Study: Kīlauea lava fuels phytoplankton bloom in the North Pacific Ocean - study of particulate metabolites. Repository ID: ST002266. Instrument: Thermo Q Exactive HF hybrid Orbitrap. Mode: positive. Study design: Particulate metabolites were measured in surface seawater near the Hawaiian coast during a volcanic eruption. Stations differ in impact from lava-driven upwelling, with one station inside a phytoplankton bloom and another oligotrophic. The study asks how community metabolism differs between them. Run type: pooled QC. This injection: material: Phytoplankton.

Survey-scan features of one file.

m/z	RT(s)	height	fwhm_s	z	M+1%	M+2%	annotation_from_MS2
245.0988	54	1.3e6	2	-	-	-
130.0500	54	1.0e6	2	-	-	-
194.1288	54	9.0e5	2	-	-	-
136.0618	54	1.9e7	2	1	6	-	C5H6N5+
189.0048	54	2.0e6	3	-	-	-
167.0229	54	1.9e6	2	1	6	-
204.0657	54	1.3e6	2	-	-	-
288.1919	54	1.2e6	2	-	-	-	C13H26N3O4+
227.0815	54	1.2e6	2	-	-	-
202.0325	54	1.2e6	2	-	-	-
186.0550	54	1.0e6	2	-	-	-
232.0605	54	9.2e5	2	-	-	-
250.6002	54	8.5e5	2	-	-	-
202.1802	54	8.1e5	2	-	-	-
221.0843	54	7.9e5	2	-	-	-
209.0445	54	7.6e5	2	-	-	-
152.0566	55	6.4e7	2	1	5	-	C5H6N5O+
173.0785	55	1.6e7	2	1	7	-
174.0386	55	8.9e6	2	-	-	-
169.0356	55	2.3e6	2	-	-	-
151.0965	55	1.9e6	2	-	-	-
153.0540	55	1.3e6	2	-	-	-
196.0207	55	7.9e5	2	-	-	-
285.1445	55	1.1e7	3	1	13	-
123.0554	56	2.5e6	2	-	-	-
124.0413	56	1.6e6	25	-	-	-
202.9972	58	8.5e5	33	-	-	-
180.1019	58	8.4e6	2	1	11	-	C10H14NO2+
180.0516	58	1.5e6	3	-	-	-
182.0812	59	5.2e6	3	1	9	-
136.0758	59	1.5e6	3	-	-	-	C8H10NO+
165.0547	59	1.1e6	2	-	-	-
357.1657	59	5.4e6	4	1	17	3
218.1387	60	1.1e6	3	1	11	-
186.1125	61	2.0e6	3	1	11	-
121.0399	61	2.8e6	2	-	-	-	C6H5N2O+
260.1129	61	1.9e6	2	1	10	-	C11H18NO6+
139.0502	61	1.9e6	2	1	7	29	C6H7N2O2+
100.1125	61	8.1e5	3	-	-	-
268.1040	62	1.3e7	3	1	10	-
273.0892	62	5.6e6	2	1	11	-
136.0618	62	2.3e6	3	-	-	-
217.1046	63	1.3e7	2	1	8	-
195.1228	63	2.7e6	2	1	9	-
301.1395	63	8.4e5	3	1	14	-	C13H21N2O6+
137.0458	64	1.1e7	2	1	6	-
168.0516	64	2.7e6	3	-	-	-
157.0835	65	5.7e6	4	1	6	-
257.1859	65	1.2e6	3	-	-	-
199.1805	65	7.5e5	3	-	-	-
164.0567	66	2.1e6	3	-	-	-
174.1365	67	2.4e6	3	1	9	-
128.1311	67	1.5e6	3	1	7	-
166.0863	68	6.3e6	2	1	10	-	C9H12NO2+
120.0810	68	5.0e6	3	1	8	-	C8H10N+
285.1445	70	5.7e6	4	1	14	2	C13H20N2O5 [M+H]+
252.1091	70	1.1e6	4	-	-	-	C10H14N5O3+
157.0836	73	4.6e6	3	1	6	-
135.1017	73	1.6e6	3	1	7	-
137.0459	74	7.8e5	3	-	-	-
131.9743	75	9.1e5	179	-	-	-
194.1176	77	2.1e6	4	1	11	-
261.1309	79	3.4e6	3	1	11	-
239.1489	79	2.8e6	3	1	12	-	C10H23O6+
100.0761	79	1.6e6	18	1	6	-
256.1755	79	9.1e5	3	1	13	-
284.2068	79	7.7e5	3	1	14	-
152.0567	80	7.8e5	4	-	-	-
239.1754	86	1.5e6	3	1	14	-	C13H23N2O2+
214.0895	89	4.4e7	170	1	10	4
95.0496	89	3.3e6	155	1	7	-
158.0270	89	2.1e6	171	1	6	-	Benzenesulfonamide, C6H7NO2S [M+H]+
141.0005	89	1.5e6	169	-	-	-
114.0916	97	2.1e6	5	1	7	-
300.2017	98	2.4e6	4	1	12	2
283.1751	98	1.5e6	4	1	12	-
305.1570	98	1.4e6	4	1	14	-
194.0673	98	8.8e5	4	-	-	-
171.9929	99	1.1e6	347	-	-	-
120.0238	100	1.0e6	45	-	-	-
113.9640	104	2.6e6	212	1	3	-
120.0238	104	1.1e6	8	-	-	-
158.9613	105	1.8e6	186	-	-	-
130.1592	109	1.2e6	4	1	8	-
120.0238	115	1.0e6	8	-	-	-
98.5125	116	1.2e6	228	-	-	-
191.0894	116	1.0e6	4	1	8	-
208.1160	116	9.9e5	4	-	-	-
188.0706	117	1.9e6	4	1	12	-
205.0972	117	1.8e6	4	1	11	-	Tryptophan, C11H12N2O2 [M+H]+
120.0238	122	1.1e6	17	-	-	-
149.0234	124	1.2e6	10	1	9	-
344.2279	126	2.8e6	4	1	15	2
148.1057	142	6.5e7	4	1	1	1
165.1324	142	1.1e7	4	1	10	-
149.1091	142	6.8e6	4	1	5	-
147.0996	142	4.8e6	4	-	-	-
120.0238	142	1.1e6	9	-	-	-
164.1262	142	7.9e5	4	-	-	-
120.0238	153	1.1e6	20	-	-	-
178.1338	156	3.7e6	6	1	10	-
388.2542	168	1.8e6	5	1	19	4
163.1328	179	1.0e6	4	1	9	-
120.0238	182	1.2e6	66	-	-	-
196.0907	185	8.8e5	4	-	-	-
150.0852	185	8.7e5	4	1	16	-
122.5473	211	9.6e5	19	-	-	-
432.2805	218	1.6e6	4	1	21	4
217.1070	225	7.8e5	4	1	12	-
120.0238	232	7.3e5	11	-	-	-
170.1175	236	1.2e6	4	1	10	-
188.1281	236	8.8e5	4	1	10	-
476.3068	249	1.4e6	3	1	24	3
383.1531	255	3.4e6	3	1	14	4
103.9559	259	1.7e6	4	1	3	42
144.9821	259	6.3e7	4	1	4	46
121.9664	259	2.2e6	4	1	2	44
199.9881	260	1.3e6	527	1	5	-
158.0029	262	8.7e5	445	-	-	-
567.3742	267	1.3e6	3	1	32	6
520.3333	270	9.5e5	3	1	26	4
182.1087	297	1.0e6	4	1	11	-
181.1019	297	6.7e6	4	1	6	2
134.0903	297	1.7e6	4	1	11	7
135.0965	297	1.1e6	4	1	10	-
171.5679	297	9.6e5	4	2	23	-
133.0840	297	9.0e5	4	1	12	20
151.0546	298	8.9e5	4	2	15	-
180.0957	298	8.9e5	5	-	-	-
95.0496	329	9.9e5	12	-	-	-
143.0396	341	2.3e6	432	-	-	-
200.1465	389	1.4e6	63	-	-	-
97.9918	391	4.0e6	650	-	-	-
167.0128	417	9.3e6	602	-	-	-
110.5221	436	7.7e5	9	-	-	-
164.0668	442	1.6e6	418	1	12	-
182.9852	459	1.6e6	549	1	5	-
246.2428	459	2.4e6	22	-	-	-	C14H32NO2+
188.0617	466	2.1e6	182	2	17	-
110.5221	470	1.0e6	34	-	-	-
255.1590	475	1.3e6	4	1	15	-
226.1800	478	3.2e6	3	1	14	-	C13H24NO2+
244.1907	478	2.6e6	3	1	14	-
110.5221	478	8.7e5	9	-	-	-
110.5221	482	9.2e5	5	-	-	-
145.0352	490	2.4e6	512	-	-	-
110.5221	491	9.9e5	15	-	-	-
182.1360	494	1.2e6	37	-	-	-
110.5221	502	9.0e5	6	-	-	-
110.5221	509	9.3e5	6	-	-	-
110.5221	517	9.1e5	6	-	-	-
311.1852	517	2.0e6	3	1	19	2
110.5221	523	9.9e5	15	-	-	-
102.0342	524	2.4e7	544	-	-	-
274.2740	533	1.1e6	4	1	17	-
314.1849	539	1.7e6	3	-	-	-
192.0957	539	7.8e5	3	-	-	-
135.0966	539	7.4e5	3	1	15	3
110.5221	540	8.1e5	10	-	-	-
274.2737	544	6.3e7	4	1	18	2
111.0394	544	5.6e6	347	-	-	-
230.2477	545	2.4e6	5	1	15	-
110.5221	546	9.1e5	13	-	-	-
208.0393	547	3.3e6	440	-	-	-
139.0178	547	1.1e7	485	1	5	-
102.5359	551	2.2e6	525	-	-	-
290.2688	555	1.3e6	3	1	18	-
272.2583	561	9.4e5	4	1	17	-
173.0301	562	1.3e6	477	-	-	-
110.5221	570	8.9e5	16	-	-	-
415.2113	576	1.3e6	4	1	26	4
432.2381	576	9.4e5	3	1	30	4
110.5221	581	7.7e5	16	-	-	-
110.5221	592	7.7e5	6	-	-	-
110.5221	597	8.8e5	59	-	-	-
123.0489	604	1.7e6	477	-	-	-
149.0233	605	9.5e5	4	1	7	-	C8H5O3+
302.3052	609	2.5e6	4	1	21	2
277.1798	615	1.2e6	3	1	18	-
180.0443	635	2.7e6	374	1	7	-
122.5472	643	1.5e7	481	-	-	-
313.1434	658	2.6e6	4	1	22	3
149.0233	658	1.6e6	4	1	9	-
198.0105	662	2.3e6	515	-	-	-
110.5221	662	7.8e5	10	-	-	-
110.5221	681	9.5e5	24	-	-	-
110.5221	689	8.0e5	4	-	-	-
270.2790	703	1.6e6	4	1	18	2	C17H36NO+
425.2872	715	1.4e6	4	1	23	4
420.3318	715	7.8e5	4	1	24	4
110.5221	716	1.2e6	26	-	-	-
131.5335	716	8.5e5	84	-	-	-
123.0405	717	8.7e5	31	-	-	-
110.5221	727	9.7e5	15	-	-	-
110.5221	736	8.9e5	16	-	-	-
271.2744	737	8.0e5	3	1	16	-
118.0653	739	8.5e6	20	1	8	-
188.0617	739	1.6e6	15	2	19	-
216.0853	739	1.5e6	20	1	10	-
171.1491	739	1.2e6	11	1	10	-
208.5750	739	7.4e5	13	2	25	-
141.0004	740	8.6e5	21	1	7	6
110.5221	753	7.5e5	9	-	-	-
110.0202	775	9.5e7	3	-	-	-
111.0204	775	8.2e6	3	-	-	-
182.9851	775	7.9e6	2	1	4	8
110.5218	775	7.6e6	3	-	-	-
213.9828	775	7.4e6	3	1	5	28
109.0227	775	6.2e6	3	-	-	-
131.5335	775	6.0e6	3	-	-	-
172.9563	775	4.5e6	3	1	3	30
98.5124	775	4.1e6	3	-	-	-
94.0455	775	4.1e6	9	-	-	-
112.0181	775	3.2e6	3	-	-	-
132.5312	775	2.5e6	3	-	-	-
109.5219	775	2.5e6	3	-	-	-
130.5333	775	2.2e6	4	-	-	-
205.0171	775	1.6e6	3	1	5	18
123.0405	775	1.3e6	39	1	4	12
113.9638	775	1.2e6	3	-	-	-
110.5189	775	1.1e6	2	-	-	-
108.0232	775	1.1e6	3	-	-	-
138.9953	775	9.5e5	3	-	-	-
244.9573	775	8.7e5	3	-	-	-
223.9883	775	8.4e5	5	-	-	-
196.0479	775	7.6e5	3	2	22	-
154.9901	775	2.0e7	3	1	4	6
196.0167	775	4.2e6	4	1	6	5
152.9948	775	1.2e6	3	-	-	-
139.9878	775	1.2e6	3	1	6	38
169.9772	775	8.1e5	4	1	4	-
181.0143	775	7.4e5	4	1	5	36
111.0394	777	2.6e6	106	-	-	-
338.3417	786	1.0e6	4	1	23	3	C22H43NO [M+H]+
200.0075	789	7.5e5	506	-	-	-
123.0405	812	7.4e5	24	-	-	-
537.5356	866	1.8e6	5	1	36	7
565.5668	887	1.4e6	4	1	40	10
663.4539	894	1.3e6	3	1	49	13
